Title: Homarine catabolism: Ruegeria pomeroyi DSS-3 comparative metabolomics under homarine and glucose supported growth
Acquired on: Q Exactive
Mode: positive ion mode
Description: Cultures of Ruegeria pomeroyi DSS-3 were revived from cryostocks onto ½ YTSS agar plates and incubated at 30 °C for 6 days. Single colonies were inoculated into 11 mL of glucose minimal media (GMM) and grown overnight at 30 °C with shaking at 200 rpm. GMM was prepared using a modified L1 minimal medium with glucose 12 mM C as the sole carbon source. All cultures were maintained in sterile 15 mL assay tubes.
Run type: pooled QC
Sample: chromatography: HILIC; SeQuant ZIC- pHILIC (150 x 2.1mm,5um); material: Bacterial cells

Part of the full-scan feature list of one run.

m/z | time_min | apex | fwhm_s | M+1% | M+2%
274.2740 | 6.03 | 6.8e4 | 24 | - | -
93.0453 | 6.03 | 5.2e4 | 18 | - | -
140.6414 | 6.05 | 1.4e5 | 15 | - | -
163.0559 | 6.05 | 1.2e5 | 13 | - | -
141.5081 | 6.05 | 1.2e5 | 18 | - | -
78.0345 | 6.05 | 9.3e4 | 15 | - | -
175.1230 | 6.05 | 9.1e4 | 278 | - | -
105.0451 | 6.05 | 7.9e4 | 37 | - | -
313.1433 | 6.05 | 7.4e4 | 136 | - | -
536.1653 | 6.05 | 7.1e4 | 42 | - | -
235.0805 | 6.05 | 7.1e4 | 7 | - | -
96.0449 | 6.06 | 1.1e5 | 27 | - | -
137.1156 | 6.06 | 8.7e4 | 42 | - | -
339.2642 | 6.06 | 6.2e4 | 70 | - | -
79.0413 | 6.06 | 3.6e4 | 16 | - | -
119.0606 | 6.08 | 1.6e5 | 21 | - | -
94.0657 | 6.08 | 1.0e5 | 23 | - | -
120.0670 | 6.09 | 5.4e4 | 18 | - | -
241.1546 | 6.11 | 1.6e5 | 84 | - | -
227.2166 | 6.11 | 6.5e4 | 17 | - | -
196.1081 | 6.12 | 8.3e4 | 21 | - | -
400.8874 | 6.12 | 6.4e4 | 25 | - | -
127.1249 | 6.14 | 3.3e4 | 13 | - | -
158.1177 | 6.15 | 8.1e4 | 22 | - | -
116.1073 | 6.15 | 5.7e4 | 23 | - | -
400.2439 | 6.15 | 4.3e4 | 11 | - | -
343.2954 | 6.17 | 8.0e4 | 110 | - | -
171.0844 | 6.17 | 5.1e4 | 63 | - | -
226.1589 | 6.18 | 4.9e4 | 10 | - | -
193.1338 | 6.18 | 4.5e4 | 6 | - | -
136.0217 | 6.20 | 2.9e4 | 22 | - | -
256.2635 | 6.22 | 6.0e4 | 36 | - | -
189.0735 | 6.22 | 4.5e4 | 10 | - | -
234.1852 | 6.22 | 4.1e4 | 17 | - | -
279.1591 | 6.22 | 3.9e4 | 15 | - | -
316.2846 | 6.22 | 3.0e4 | 39 | - | -
212.1435 | 6.23 | 4.9e4 | 102 | - | -
139.0501 | 6.23 | 4.2e4 | 12 | - | -
226.1801 | 6.25 | 5.1e4 | 69 | - | -
277.0950 | 6.25 | 3.8e4 | 35 | - | -
